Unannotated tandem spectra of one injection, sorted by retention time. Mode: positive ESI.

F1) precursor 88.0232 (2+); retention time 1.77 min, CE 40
mz,INTENSITY
56.9651,100.0
58.5048,5.9
60.0448,4.3
67.5100,38.5
70.0653,3.2
72.0445,4.4
74.9757,3.1
76.5152,52.8
77.0131,2.8
79.0179,6.7
85.5205,14.1
88.0233,9.4

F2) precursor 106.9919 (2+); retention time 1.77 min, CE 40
mz,INTENSITY
56.9652,27.1
60.9578,17.1
67.5102,3.8
78.4133,3.4
78.9973,8.4
79.0542,33.9
84.3143,3.8
84.5472,4.2
88.9528,25.5
88.9904,4.1
92.1549,3.4
97.0077,100.0
116.4431,3.6
125.0111,9.1
125.9616,4.5
129.9112,3.8
146.4668,3.7
162.5446,3.5

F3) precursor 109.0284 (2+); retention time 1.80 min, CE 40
mz,INTENSITY
56.0497,6.1
56.9651,100.0
67.0544,6.9
72.9373,5.8
74.9755,4.1
76.5153,27.6
80.0500,3.4
81.0337,5.9
81.0699,6.3
84.0444,61.2
85.5206,15.1
88.0232,12.4
88.5152,18.8
90.9032,4.3
90.9477,4.6
97.0078,4.8
97.0268,3.6
97.5204,58.0

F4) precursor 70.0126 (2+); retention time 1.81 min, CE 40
mz,INTENSITY
53.3185,2.4
56.9651,100.0
60.4558,2.8
60.4590,3.3
60.8426,2.9
67.4669,2.8
67.5100,34.0
76.5151,41.8
80.3736,2.6
85.5206,5.3
95.0386,2.7
99.6625,2.9
108.3621,2.9
121.0305,2.9

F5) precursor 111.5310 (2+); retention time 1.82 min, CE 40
mz,INTENSITY
55.0180,2.4
55.0544,3.7
56.0497,8.2
56.9651,100.0
67.5098,10.4
68.0496,2.5
74.9755,2.7
76.5151,16.3
79.0177,15.3
79.5099,2.4
83.0491,3.3
84.0444,62.5
85.5203,6.0
88.0229,16.4
88.5152,22.8
94.0287,2.1
97.5205,49.0
106.5258,8.8

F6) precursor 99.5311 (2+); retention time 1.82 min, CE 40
mz,INTENSITY
55.0182,2.8
56.9651,100.0
58.5050,5.7
60.0447,2.6
67.5100,35.5
71.0494,3.2
72.0445,9.4
76.5151,57.1
78.9970,3.0
79.0179,20.4
84.0443,7.7
85.5204,22.4
86.0180,2.7
88.0231,30.9
97.0076,11.5
97.0287,5.1

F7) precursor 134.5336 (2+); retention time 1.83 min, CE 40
mz,INTENSITY
56.9651,48.8
79.5097,4.0
84.0444,47.2
88.5153,28.9
88.9524,5.6
97.0077,20.2
97.5205,100.0
98.0224,3.9
100.0230,11.1
106.5258,17.7
109.0285,13.9
111.5178,5.1
116.0018,4.3
120.5228,3.1
158.0131,3.8

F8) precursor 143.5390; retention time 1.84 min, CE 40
mz,INTENSITY
56.9651,13.1
84.0443,2.3
84.0809,17.6
84.9597,100.0
102.9704,21.6
120.9807,9.8

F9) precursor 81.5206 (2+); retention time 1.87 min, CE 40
mz,INTENSITY
53.0390,3.8
56.9651,100.0
58.5049,5.2
60.9580,17.1
67.5100,43.8
69.5064,7.6
76.5151,44.5
78.5117,7.4
85.5207,6.2
88.0232,2.0

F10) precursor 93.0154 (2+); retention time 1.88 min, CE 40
mz,INTENSITY
56.9651,97.3
57.0338,7.5
60.5017,6.0
60.9580,100.0
69.5067,48.9
74.9757,4.9
75.0259,10.3
76.5150,6.6
78.5117,45.2
79.5157,4.7
81.0145,6.0
84.9597,35.8
85.9638,5.1
87.5166,7.3
90.0198,7.5
91.0102,16.8
120.9808,5.7
131.1319,5.6

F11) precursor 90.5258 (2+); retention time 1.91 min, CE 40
mz,INTENSITY
56.9651,100.0
58.5048,6.7
67.5100,44.0
76.5151,54.4
79.0179,9.1
85.5205,9.8
88.0231,11.9

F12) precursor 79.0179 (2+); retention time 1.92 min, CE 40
mz,INTENSITY
56.9651,100.0
58.5049,4.9
67.5100,35.0
76.5151,47.4
85.5204,7.7
88.0229,2.5
97.0079,2.1

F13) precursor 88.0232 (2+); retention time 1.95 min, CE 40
mz,INTENSITY
56.9651,100.0
58.5048,4.9
60.0447,3.5
67.5100,35.3
70.0651,3.4
76.5152,49.3
77.0132,2.6
79.0179,6.3
85.5205,13.2
88.0233,8.4

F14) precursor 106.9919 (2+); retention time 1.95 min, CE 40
mz,INTENSITY
50.7746,2.9
53.5159,2.7
56.9651,20.0
57.2660,3.4
60.0445,2.9
60.9578,7.3
72.9375,4.0
76.5154,3.0
78.9970,7.3
79.0543,24.2
88.9521,17.6
97.0077,100.0
125.0109,7.0
125.9027,3.0
125.9609,6.0
179.9475,3.2
197.2735,3.5

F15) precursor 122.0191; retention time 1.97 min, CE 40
mz,INTENSITY
56.9651,22.9
61.0399,24.2
78.9970,5.0
79.0543,2.3
84.9597,100.0
97.0077,24.0
99.0033,5.6
102.9704,27.5
105.0032,7.5
122.0192,49.9

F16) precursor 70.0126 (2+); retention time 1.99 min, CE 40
mz,INTENSITY
56.9651,100.0
58.5047,3.2
61.9257,2.2
67.5100,37.5
76.5150,41.3
81.6678,2.0
85.5204,4.6
100.2544,2.6
110.3901,2.3
138.9694,2.5

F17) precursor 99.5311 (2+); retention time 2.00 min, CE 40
mz,INTENSITY
56.9651,100.0
58.5048,5.4
60.0446,3.2
67.5100,39.0
71.0492,5.6
72.0444,9.7
76.5151,62.1
77.0129,4.3
79.0178,20.1
85.5204,19.7
88.0232,32.6
97.0078,15.4
97.0284,5.8

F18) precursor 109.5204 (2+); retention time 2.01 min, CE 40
mz,INTENSITY
56.9651,100.0
67.0181,2.8
67.0291,3.9
67.0543,4.7
74.9751,4.2
76.5151,7.0
82.0652,30.3
85.0285,3.6
85.5203,3.0
89.0072,15.2
90.9032,2.9
98.0124,38.7
105.0032,2.4
107.0177,9.3
115.0068,14.0
116.0011,2.4
133.0170,24.5
151.0277,3.9

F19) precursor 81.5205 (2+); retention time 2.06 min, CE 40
mz,INTENSITY
53.0390,2.4
56.9651,100.0
60.9580,16.8
67.5100,50.8
69.5067,5.8
76.5151,62.2
78.5117,9.4
85.5207,13.6

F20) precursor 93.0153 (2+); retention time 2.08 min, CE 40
mz,INTENSITY
56.2219,4.0
56.9651,100.0
57.0338,9.9
60.5017,4.4
60.9581,98.2
64.9549,4.4
69.5068,46.3
75.0262,19.4
78.5118,61.5
78.9684,4.3
81.0003,5.7
84.9599,42.7
87.5170,6.7
91.0106,5.5
102.9701,7.8
129.2169,4.5
176.7759,4.0
178.3049,5.1

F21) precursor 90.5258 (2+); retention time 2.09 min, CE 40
mz,INTENSITY
56.9651,100.0
58.5048,7.7
67.5100,39.6
76.5153,53.3
79.0179,6.2
85.5206,8.5
88.0232,11.8

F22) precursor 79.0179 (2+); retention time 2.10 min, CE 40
mz,INTENSITY
56.9651,100.0
58.5048,4.3
67.5100,34.0
74.9754,2.3
76.5151,48.9
85.5206,9.5
88.0232,2.3

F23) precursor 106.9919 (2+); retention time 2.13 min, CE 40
mz,INTENSITY
56.9650,7.2
60.9580,7.7
71.9293,4.6
72.7568,3.7
78.9972,7.7
79.0544,26.2
83.5228,4.9
88.9527,18.4
97.0076,100.0
186.8112,3.7

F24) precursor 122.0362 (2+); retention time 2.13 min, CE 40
mz,INTENSITY
56.9651,100.0
58.5048,7.1
61.0399,21.5
67.5100,34.2
69.0336,10.8
76.5152,35.3
78.9970,6.1
79.0177,62.1
84.9597,82.3
85.5203,7.3
88.0232,75.5
95.0488,7.8
97.0076,25.8
99.0032,7.2
102.9701,24.7
105.0033,13.8
161.0115,12.4
179.0227,6.9

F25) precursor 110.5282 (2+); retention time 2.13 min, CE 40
mz,INTENSITY
55.0544,13.4
56.9651,100.0
58.5047,3.2
67.5100,33.4
69.0336,12.1
76.5151,49.1
79.0178,39.5
82.0651,2.3
83.0490,12.1
83.0590,2.6
85.5203,12.2
86.0179,2.7
87.0040,3.4
88.0231,51.2
93.0697,2.7
97.0282,4.5
161.0123,11.4
179.0226,7.4

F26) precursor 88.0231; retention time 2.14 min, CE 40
mz,INTENSITY
56.9651,100.0
60.0447,3.2
70.0652,2.9
79.0178,6.4
88.0232,8.7

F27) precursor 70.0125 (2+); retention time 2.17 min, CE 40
mz,INTENSITY
51.0395,2.3
56.9651,100.0
58.5048,4.4
64.5833,2.1
67.5100,39.2
76.5151,40.4
85.5207,3.2

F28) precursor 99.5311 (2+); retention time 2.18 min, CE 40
mz,INTENSITY
55.0182,3.6
56.9651,100.0
58.5048,8.8
67.5100,46.7
70.0126,3.8
71.0492,5.7
72.0444,14.6
76.5151,68.3
77.0131,4.3
78.9970,2.1
79.0179,23.4
85.5206,15.8
88.0231,29.4
97.0077,17.5
97.0283,2.0

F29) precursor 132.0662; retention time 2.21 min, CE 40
mz,INTENSITY
69.0700,19.8
86.0964,100.0
87.0995,3.0

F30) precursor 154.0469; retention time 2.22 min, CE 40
mz,INTENSITY
55.9347,50.4
56.9424,12.5
56.9650,11.2
72.9370,50.5
78.9971,11.0
90.9474,59.2
97.0078,100.0
99.0032,50.5
125.0024,39.9
136.9531,16.3

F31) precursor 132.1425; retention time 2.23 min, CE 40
mz,INTENSITY
69.0700,22.0
86.0964,100.0
87.0995,3.8

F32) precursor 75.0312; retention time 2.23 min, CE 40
mz,INTENSITY
56.0498,35.7
56.9651,100.0
57.0339,62.5
58.0053,15.2
58.0290,47.1
65.8843,7.9
67.5829,7.4

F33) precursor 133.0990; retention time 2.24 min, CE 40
mz,INTENSITY
69.0700,20.7
70.0733,2.1
86.0964,100.0
87.0995,14.6

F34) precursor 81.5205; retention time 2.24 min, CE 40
mz,INTENSITY
53.0390,2.7
56.9651,100.0
60.9581,18.6
79.0543,2.7

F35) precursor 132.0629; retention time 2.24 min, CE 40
mz,INTENSITY
69.0700,19.5
86.0964,100.0

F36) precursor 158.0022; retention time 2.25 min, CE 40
mz,INTENSITY
54.9472,25.0
55.9348,50.5
56.9650,6.3
70.9417,30.8
72.9374,18.5
78.9970,14.9
88.9522,15.2
90.9477,13.6
97.0077,83.9
106.9919,7.7
111.9681,53.2
125.0022,100.0
125.9608,5.5
128.9509,7.4
129.9792,44.3
130.9779,6.5
146.9615,17.7
153.9560,11.7

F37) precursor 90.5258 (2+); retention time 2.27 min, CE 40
mz,INTENSITY
56.9651,100.0
58.5048,7.2
67.5100,44.8
76.5152,55.4
79.0179,10.4
85.5205,10.4
88.0231,10.7

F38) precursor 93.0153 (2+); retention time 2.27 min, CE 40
mz,INTENSITY
50.1648,4.8
55.0103,5.3
56.9650,100.0
57.0338,5.9
57.5368,4.9
60.9580,87.4
64.9546,4.8
67.5100,9.9
69.5067,48.7
75.0262,10.8
78.5118,42.8
81.0150,9.1
84.9598,44.4
91.0103,12.4
102.9701,9.0
132.0061,5.7
150.7835,5.1
160.0134,5.2

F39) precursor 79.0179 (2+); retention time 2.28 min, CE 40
mz,INTENSITY
56.9651,100.0
58.5048,5.1
67.5100,31.2
74.9754,2.2
76.5151,48.9
85.5206,8.5
88.0232,2.1

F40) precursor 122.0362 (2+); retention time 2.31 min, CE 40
mz,INTENSITY
56.9651,100.0
58.5048,3.0
61.0400,4.9
67.5099,21.3
69.0336,8.2
76.5152,30.7
79.0179,14.7
84.9597,24.4
85.5207,4.8
88.0231,20.8
97.0077,4.3
97.9911,9.7
102.9704,3.6
116.0017,6.3
161.0120,15.1
179.0229,6.8

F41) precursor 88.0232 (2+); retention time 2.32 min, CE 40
mz,INTENSITY
56.9651,100.0
58.5049,7.2
59.0494,17.2
60.0447,5.0
60.0527,2.3
67.5100,37.5
70.0653,4.6
76.5151,48.1
77.0129,2.9
79.0180,7.8
85.5206,10.3
88.0234,8.9

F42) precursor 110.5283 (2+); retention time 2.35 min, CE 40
mz,INTENSITY
56.9651,100.0
67.5100,23.1
69.0337,9.4
76.5151,28.5
79.0178,4.9
85.5206,7.1
88.0231,7.3
97.9912,6.0
116.0016,4.7
143.0014,3.0
161.0120,13.7
179.0223,5.1

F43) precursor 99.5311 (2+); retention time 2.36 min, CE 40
mz,INTENSITY
55.0181,3.3
56.9651,100.0
58.5049,6.9
67.5100,49.6
71.0492,4.8
72.0443,10.9
76.5151,64.6
77.0127,3.8
78.9970,3.5
79.0179,21.9
83.0128,4.2
85.5204,17.0
88.0231,33.7
97.0077,20.3
97.0285,3.0

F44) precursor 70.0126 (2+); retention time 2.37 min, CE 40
mz,INTENSITY
56.9651,100.0
58.5049,4.2
62.9860,2.8
66.1379,2.8
67.5100,45.5
73.2698,3.3
74.9756,3.8
76.5151,54.5
85.5207,5.2
95.5327,2.5
96.1851,2.6
121.9732,2.8

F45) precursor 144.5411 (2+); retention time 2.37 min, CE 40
mz,INTENSITY
56.9651,13.6
84.9597,100.0
102.9704,25.0
116.9657,5.1
120.9807,12.9
122.0189,3.7
138.9913,3.4

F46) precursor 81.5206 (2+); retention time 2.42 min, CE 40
mz,INTENSITY
53.0390,2.1
56.9651,100.0
58.5049,4.8
60.9580,16.7
67.5100,35.5
69.5068,4.3
74.9754,2.0
76.5152,43.1
78.5117,9.4
85.5206,6.6

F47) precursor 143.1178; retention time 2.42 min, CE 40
mz,INTENSITY
56.9427,2.9
56.9651,11.5
72.9372,3.6
84.0809,7.0
84.9597,100.0
102.9704,22.8
113.9634,2.1
120.9806,13.0
131.9739,2.6
138.9911,2.3
143.1181,10.2

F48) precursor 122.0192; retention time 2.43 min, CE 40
mz,INTENSITY
56.9651,29.1
61.0399,14.3
78.9970,3.9
84.9597,100.0
97.0077,18.0
99.0032,5.2
102.9704,25.2
105.0032,5.8
122.0191,41.6

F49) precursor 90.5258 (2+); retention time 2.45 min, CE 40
mz,INTENSITY
56.9651,100.0
58.5048,8.0
67.5100,42.7
74.9755,2.1
76.5151,53.5
79.0179,8.9
85.5204,10.8
88.0232,13.4

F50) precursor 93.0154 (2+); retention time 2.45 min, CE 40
mz,INTENSITY
56.9651,95.6
57.0338,6.7
60.9580,100.0
67.5100,6.7
69.5067,57.9
72.6962,4.1
75.0261,16.0
76.5151,4.9
78.5117,66.7
84.9597,38.3
87.5171,7.5
95.0418,4.2
95.0497,5.6
102.9701,5.9
138.6659,5.0
160.3957,4.1
166.4259,4.0
183.8427,3.8

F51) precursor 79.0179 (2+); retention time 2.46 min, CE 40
mz,INTENSITY
56.9651,100.0
58.5049,3.9
67.5100,36.3
76.5151,45.9
85.5204,7.9
88.0232,2.1

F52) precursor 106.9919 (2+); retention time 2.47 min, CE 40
mz,INTENSITY
56.9651,14.5
57.5918,2.8
60.9580,14.9
78.9971,12.5
79.0543,19.4
83.5231,3.3
88.9526,23.3
97.0075,100.0
116.5805,3.0
119.8085,2.6
124.0146,3.5
125.0114,3.5
127.4155,3.0
128.1086,2.9
137.8621,3.4
159.2671,2.8
177.1520,3.2
200.5445,3.8

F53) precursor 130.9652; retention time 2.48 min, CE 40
mz,INTENSITY
84.9597,2.6
86.0963,100.0

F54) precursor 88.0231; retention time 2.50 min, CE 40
mz,INTENSITY
56.9651,100.0
60.0447,2.9
70.0652,2.7
79.0179,4.5
88.0231,9.2

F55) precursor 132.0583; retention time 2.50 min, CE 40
mz,INTENSITY
86.0964,100.0

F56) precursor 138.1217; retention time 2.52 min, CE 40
mz,INTENSITY
91.1132,100.0

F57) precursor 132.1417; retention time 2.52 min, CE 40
mz,INTENSITY
86.0964,100.0
87.0997,4.7

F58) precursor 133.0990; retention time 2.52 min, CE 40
mz,INTENSITY
86.0964,100.0
87.0996,13.6

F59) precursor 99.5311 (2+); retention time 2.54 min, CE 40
mz,INTENSITY
56.9651,100.0
58.5049,5.3
67.5100,34.7
71.0492,4.5
72.0444,9.0
76.5151,60.7
77.0127,4.7
79.0177,18.6
85.5203,17.7
88.0231,36.6
97.0077,17.4
97.0282,3.5

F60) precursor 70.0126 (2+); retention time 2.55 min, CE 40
mz,INTENSITY
56.9651,100.0
58.0880,2.5
58.5051,3.7
67.5102,37.0
67.9151,2.4
76.5150,31.0
85.5204,10.6

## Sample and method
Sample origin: Canis lupus familiaris
MS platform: Thermo Q Exactive Orbitrap
Material: serum
This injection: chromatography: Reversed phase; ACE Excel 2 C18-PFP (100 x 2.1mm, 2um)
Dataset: Canine Diabetes - Preliminary Evaluation of Testing Methods
